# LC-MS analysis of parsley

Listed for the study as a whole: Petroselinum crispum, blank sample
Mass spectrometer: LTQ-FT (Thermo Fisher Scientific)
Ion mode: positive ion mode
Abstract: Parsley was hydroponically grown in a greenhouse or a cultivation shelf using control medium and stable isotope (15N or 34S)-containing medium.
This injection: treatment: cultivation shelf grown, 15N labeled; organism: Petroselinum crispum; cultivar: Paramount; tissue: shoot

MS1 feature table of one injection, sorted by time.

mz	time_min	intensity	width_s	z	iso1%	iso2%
413.2020	30.64	1.2e5	26	1	14	-
339.0925	30.64	1.0e5	30	1	7	1
842.3517	30.64	7.7e4	13	1	26	-
826.3289	30.64	5.2e4	13	-	-	-
321.0821	30.64	5.2e4	10	-	-	-
751.2522	30.64	3.1e4	13	-	-	-
693.3192	30.64	2.3e4	10	1	20	-
413.1662	30.64	1.8e4	15	-	-	-
677.1787	30.69	2.0e4	13	1	21	-
610.3290	30.81	4.9e4	12	1	17	-
631.2586	30.81	4.4e4	12	1	15	7
350.0664	30.81	3.4e4	17	1	10	-
297.1547	30.81	2.6e4	12	1	10	-
763.2323	30.85	7.3e4	17	1	23	5
319.1367	30.85	5.6e4	12	1	8	-
726.3406	30.89	3.5e4	17	1	18	3
321.0821	30.93	4.5e4	20	1	9	2
878.2375	30.93	4.4e4	12	1	54	11
458.2241	30.93	2.6e4	15	-	-	-
842.3514	30.98	8.1e4	12	1	21	5
451.1220	30.98	6.6e4	15	-	-	-
512.0832	30.98	3.1e4	17	1	4	6
529.1693	31.02	2.0e4	18	1	18	-
505.2052	31.06	4.1e4	10	1	13	-
451.1792	31.06	2.8e4	13	1	11	-
459.1352	31.10	2.8e4	16	1	15	2
488.1982	31.15	3.8e4	27	1	12	-
411.1141	31.15	1.8e4	27	1	11	-
502.1772	31.24	4.4e4	17	1	14	-
425.0931	31.24	2.8e4	17	1	10	-
413.2023	31.38	2.7e4	14	1	10	-
623.1826	31.43	5.2e4	14	1	19	2
326.1450	31.43	3.3e4	33	-	-	-
411.1350	31.47	7.0e4	27	1	10	-
410.1663	31.47	3.8e4	14	1	12	-
324.2079	31.47	1.6e4	497	-	-	-
629.1723	31.52	4.1e4	27	1	20	-
625.1937	31.52	3.1e4	22	1	13	-
541.2088	31.57	2.6e4	19	1	17	-
477.1245	31.66	6.4e4	14	1	13	2
481.1532	31.70	3.6e4	13	1	13	-
407.0956	31.79	5.8e4	31	1	9	5
384.1871	31.79	2.5e4	16	1	9	-
414.1975	31.79	2.5e4	16	1	11	-
386.1664	31.79	2.0e4	16	1	13	-
471.2445	31.88	3.2e4	27	1	13	-
486.2036	31.88	2.9e4	26	1	4	84
395.1404	31.88	1.9e4	35	-	-	-
489.1380	31.88	1.5e4	31	-	-	-
468.2087	31.92	2.7e4	34	-	-	-
693.3341	32.05	1.2e5	13	1	29	4
347.1706	32.05	7.9e4	18	1	12	-
710.3610	32.05	5.6e4	13	1	25	5
369.1527	32.05	5.0e4	18	1	11	-
447.0957	32.05	4.8e4	21	1	10	-
746.2468	32.05	3.6e4	13	1	47	6
525.2189	32.18	3.3e4	13	1	14	-
520.1669	32.27	3.5e4	13	1	12	-
378.1400	32.31	4.2e4	26	1	9	-
303.0823	32.31	3.4e4	13	1	8	2
355.1157	32.40	4.3e4	16	1	12	-
487.1581	32.40	2.9e4	16	1	15	-
355.1289	32.40	1.4e4	28	1	13	-
430.2286	32.44	3.6e4	16	1	10	-
413.2022	32.44	2.0e4	16	1	13	-
471.2075	32.48	1.0e5	29	1	16	1
378.1764	32.53	2.0e4	16	1	11	-
406.2077	32.57	2.8e4	21	1	10	-
418.1275	32.57	2.6e4	23	-	-	-
420.1277	32.57	2.5e4	23	-	-	-
361.1499	32.57	1.6e4	16	1	11	-
442.1924	32.62	6.1e4	29	1	11	-
795.1398	32.62	1.4e4	28	1	20	-
525.2194	32.66	1.5e4	15	-	-	-
481.1925	32.70	4.6e4	26	1	11	-
386.2029	32.70	3.6e4	15	1	10	-
249.0610	32.70	3.5e4	10	-	-	-
438.1979	32.70	1.7e4	12	1	11	-
309.1632	32.74	5.1e4	18	1	7	-
694.3152	32.74	2.1e4	12	1	20	-
471.2445	32.74	2.0e4	38	-	-	-
655.1862	32.78	1.3e5	29	1	19	3
479.1041	32.78	1.2e5	32	1	14	2
557.1723	32.78	1.1e5	27	1	15	-
354.1764	32.78	1.0e5	32	-	-	-
291.1078	32.78	8.1e4	34	1	8	-
639.2122	32.78	5.6e4	27	1	14	3
670.1422	32.78	5.5e4	29	1	40	5
505.1825	32.78	3.3e4	17	1	15	4
331.1006	32.78	3.0e4	32	1	11	-
490.1344	32.78	2.6e4	12	1	10	-
403.0571	32.78	2.5e4	34	-	-	-
641.1890	32.78	2.4e4	29	1	17	5
978.2551	32.78	2.2e4	12	1	96	27
404.0648	32.78	2.1e4	34	1	14	-
461.0938	32.78	2.0e4	27	-	-	-
644.1903	32.78	1.6e4	12	2	42	-
949.3015	32.78	1.5e4	12	1	29	10
231.0503	32.82	3.2e4	15	-	-	-
664.3043	32.86	4.5e4	17	1	15	-
